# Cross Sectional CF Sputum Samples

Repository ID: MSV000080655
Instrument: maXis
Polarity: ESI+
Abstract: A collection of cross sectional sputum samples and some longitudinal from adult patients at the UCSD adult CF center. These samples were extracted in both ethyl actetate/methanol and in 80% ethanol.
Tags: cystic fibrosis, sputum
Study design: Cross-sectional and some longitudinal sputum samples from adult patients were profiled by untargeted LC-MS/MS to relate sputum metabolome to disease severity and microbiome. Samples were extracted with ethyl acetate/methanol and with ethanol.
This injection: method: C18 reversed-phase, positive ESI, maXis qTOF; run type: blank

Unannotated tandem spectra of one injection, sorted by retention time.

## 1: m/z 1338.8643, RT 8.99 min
<MZ>366.1399 367.1399 766.5719 204.0883 892.5309 368.1402 226.8748 905.5245 1157.7250 631.6110 138.0523 446.9588 690.2285 630.6252</MZ>
<I>1.000 0.286 0.178 0.168 0.102 0.099 0.091 0.090 0.089 0.087 0.084 0.084 0.084 0.080</I>

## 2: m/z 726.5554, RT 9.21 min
<MZ>339.2900 184.0724 185.0790 542.4898 392.2963 337.2718 307.3015 666.4859 390.2701 589.5579 308.2886 543.4907 722.5943 125.0023</MZ>
<I>1.000 0.288 0.173 0.164 0.156 0.148 0.142 0.105 0.101 0.092 0.080 0.078 0.063 0.062</I>

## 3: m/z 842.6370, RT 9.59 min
<MZ>279.0862 184.0732 297.0956 298.0975 280.0969 782.5900 579.5192 786.5884 783.5621 655.5736 780.5425 663.5561 599.4981 723.4889</MZ>
<I>1.000 0.753 0.695 0.271 0.246 0.228 0.209 0.203 0.200 0.175 0.175 0.159 0.152 0.152</I>

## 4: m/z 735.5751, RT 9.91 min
<MZ>184.0744 735.5792 681.4796 177.1231 89.0584 125.0022 143.0079 151.1509 195.1755 266.2561 683.3113 86.1005 183.8231 369.2371</MZ>
<I>1.000 0.108 0.102 0.086 0.082 0.082 0.082 0.082 0.082 0.078 0.075 0.073 0.072 0.072</I>

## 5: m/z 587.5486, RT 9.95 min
<MZ>587.5416 250.1800 158.9628 346.7818 181.1275 329.9226 459.3242 187.1073 132.9849 483.7939 424.2380 436.9801 439.3894 531.2607</MZ>
<I>1.000 0.133 0.122 0.118 0.116 0.116 0.110 0.104 0.102 0.093 0.091 0.091 0.091 0.089</I>

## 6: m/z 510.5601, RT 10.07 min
<MZ>508.5803 510.5596 85.1019 283.2648 254.2520 492.5589 274.2709 284.8144 254.2847 319.3279 216.9196 242.8420 256.2592 279.1550</MZ>
<I>1.000 0.771 0.212 0.190 0.183 0.171 0.157 0.154 0.142 0.142 0.140 0.140 0.137 0.137</I>

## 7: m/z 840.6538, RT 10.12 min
<MZ>297.0972 279.0881 782.5563 184.0759 189.0910 336.1442 280.0871 305.9801 298.0977 409.2239 785.5403 783.5818 297.1407 118.0843</MZ>
<I>1.000 0.357 0.276 0.236 0.228 0.220 0.191 0.183 0.181 0.139 0.123 0.119 0.117 0.115</I>

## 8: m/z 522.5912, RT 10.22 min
<MZ>522.5941 270.2867 184.0710 136.0045 238.0149 233.0240 438.4720 381.1421 81.9085 270.9721 461.3745 271.2863 247.1199 250.8715</MZ>
<I>1.000 0.361 0.296 0.228 0.213 0.204 0.198 0.185 0.179 0.176 0.176 0.170 0.164 0.161</I>

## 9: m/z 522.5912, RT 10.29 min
<MZ>522.5934 520.5825 270.2798 233.0237 176.0265 270.3177 305.9643 134.9978 144.1367 465.5079 310.2772 184.8862 226.9553 285.7156</MZ>
<I>1.000 0.129 0.112 0.107 0.103 0.101 0.100 0.098 0.098 0.098 0.095 0.093 0.093 0.093</I>

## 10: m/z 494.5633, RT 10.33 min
<MZ>494.5652 309.1054 176.0661 455.3313 104.0120 357.1409 226.9436 475.4042 137.0940 203.8030 270.3083 365.1705 147.1139 184.8946</MZ>
<I>1.000 0.312 0.140 0.138 0.120 0.120 0.118 0.116 0.114 0.114 0.112 0.112 0.106 0.106</I>

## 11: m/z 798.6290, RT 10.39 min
<MZ>184.0721 185.0815 796.6359 260.1631 795.5308 86.1005 183.1069 78.9740 216.9287 302.9852 185.9883 592.6048 783.5817 372.9976</MZ>
<I>1.000 0.123 0.109 0.104 0.087 0.083 0.079 0.067 0.062 0.062 0.061 0.060 0.060 0.059</I>

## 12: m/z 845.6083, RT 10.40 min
<MZ>845.6129 297.0952 146.9790 279.0908 774.5282 782.5502 298.1006 279.1185 843.6937 775.5343 186.9928 842.6357 723.4852 105.0689</MZ>
<I>1.000 0.293 0.254 0.187 0.170 0.169 0.167 0.157 0.128 0.121 0.119 0.119 0.118 0.115</I>

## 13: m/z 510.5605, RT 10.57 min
<MZ>508.5794 510.5621 254.2880 291.1890 257.2946 492.3260 79.9877 282.3120 443.3143 317.2143 256.3079 443.1385 176.0636 258.8434</MZ>
<I>1.000 0.988 0.185 0.153 0.143 0.141 0.139 0.130 0.129 0.126 0.122 0.122 0.118 0.116</I>

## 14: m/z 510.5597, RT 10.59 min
<MZ>508.5811 510.5581 282.3123 426.2049 353.3981 252.8751 493.5698 184.8877 508.2612 191.0183 210.0520 254.2770 187.9999 85.1019</MZ>
<I>1.000 0.774 0.169 0.139 0.135 0.131 0.131 0.126 0.120 0.111 0.111 0.111 0.107 0.106</I>

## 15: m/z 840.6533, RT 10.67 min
<MZ>297.0964 279.0838 298.1013 409.2182 182.7760 205.0819 261.1670 235.1024 151.1997 158.9599 775.5308 276.2231 336.1322 188.0242</MZ>
<I>1.000 0.667 0.286 0.264 0.170 0.165 0.165 0.161 0.152 0.152 0.152 0.141 0.141 0.139</I>

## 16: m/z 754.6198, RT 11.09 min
<MZ>253.0698 209.0808 254.0758 271.0847 184.0744 207.0618 235.0603 163.0755 709.5130 181.0479 272.0837 226.9562 164.0105 181.0839</MZ>
<I>1.000 0.262 0.220 0.201 0.192 0.186 0.155 0.130 0.117 0.113 0.109 0.101 0.098 0.097</I>

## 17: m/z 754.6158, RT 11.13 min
<MZ>253.0706 181.0490 254.0748 271.0813 209.0807 207.0646 184.0700 710.5109 337.2711 709.5018 235.0600 383.2032 365.2952 647.4432</MZ>
<I>1.000 0.372 0.276 0.224 0.183 0.173 0.113 0.086 0.078 0.078 0.076 0.074 0.071 0.068</I>

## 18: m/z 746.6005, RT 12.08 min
<MZ>184.0735 185.0787 746.6083 214.1360 150.9360 146.9814 703.4694 184.0993 176.0797 405.1877 223.0170 232.8908 347.1775 226.9499</MZ>
<I>1.000 0.238 0.189 0.173 0.171 0.154 0.152 0.146 0.138 0.136 0.134 0.132 0.132 0.130</I>

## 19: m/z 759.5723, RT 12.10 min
<MZ>184.0742 299.0590 167.0537 759.5748 227.0397 233.0230 361.0303 125.0001 355.0661 281.0625 226.9503 253.0690 121.0994 300.0618</MZ>
<I>1.000 0.237 0.161 0.124 0.107 0.098 0.097 0.091 0.089 0.088 0.085 0.083 0.075 0.075</I>

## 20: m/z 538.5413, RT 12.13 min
<MZ>536.5792 282.2806 299.3036 281.2964 538.5488 190.0144 283.2854 508.5495 226.9532 369.0125 90.9766 163.9997 277.9677 310.9440</MZ>
<I>1.000 0.895 0.829 0.420 0.302 0.222 0.207 0.179 0.177 0.177 0.148 0.146 0.141 0.139</I>

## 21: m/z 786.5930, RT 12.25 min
<MZ>184.0720 185.0688 784.6104 146.9832 647.5310 382.0776 724.4880 474.0302 117.0902 275.0941 504.3284 218.9222 260.9580 447.8031</MZ>
<I>1.000 0.229 0.161 0.149 0.124 0.116 0.114 0.113 0.108 0.104 0.104 0.101 0.101 0.099</I>

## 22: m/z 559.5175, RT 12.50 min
<MZ>559.5164 226.9514 135.0016 337.1122 243.1181 325.1018 216.9329 218.9191 321.9290 222.9697 231.0714 390.0703 174.0782 267.7818</MZ>
<I>1.000 0.177 0.157 0.152 0.121 0.118 0.116 0.113 0.113 0.102 0.099 0.099 0.097 0.097</I>

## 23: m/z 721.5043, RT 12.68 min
<MZ>184.0704 216.9235 252.8808 361.2823 352.8937 226.9852 190.9657 666.4828 226.9473 235.1283 270.9848 185.0710 162.0523 400.8090</MZ>
<I>1.000 0.189 0.189 0.154 0.134 0.127 0.125 0.125 0.115 0.115 0.115 0.111 0.106 0.106</I>

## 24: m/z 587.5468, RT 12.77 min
<MZ>587.5454 216.9192 147.0142 162.0509 352.8930 256.8351 158.9644 214.1209 80.9487 82.9461 255.2351 188.9711 260.9419 138.9050</MZ>
<I>1.000 0.201 0.188 0.162 0.143 0.130 0.121 0.119 0.116 0.114 0.114 0.111 0.111 0.109</I>

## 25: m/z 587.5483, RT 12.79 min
<MZ>587.5429 216.9221 199.1248 163.0587 111.0485 134.0342 134.9956 226.9542 82.9462 584.4496 355.9884 130.1594 256.8289 263.9758</MZ>
<I>1.000 0.157 0.137 0.112 0.111 0.107 0.107 0.104 0.099 0.097 0.095 0.093 0.093 0.093</I>

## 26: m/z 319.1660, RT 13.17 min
<MZ>319.1668 213.1143 278.1412 212.1031 237.1134 214.1153 215.1001 276.1378 224.1199 132.0785 263.1018 278.0305 246.1433 198.0831</MZ>
<I>1.000 0.599 0.378 0.208 0.159 0.151 0.124 0.124 0.116 0.114 0.110 0.110 0.109 0.107</I>

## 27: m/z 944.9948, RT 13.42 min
<MZ>306.9004 367.1385 716.0510 941.3859 385.0910 924.6273 242.1451 617.2641 337.3284 359.8919 254.8986 448.0472 307.9774 778.4196</MZ>
<I>1.000 0.880 0.867 0.854 0.813 0.813 0.787 0.787 0.774 0.774 0.707 0.694 0.680 0.640</I>
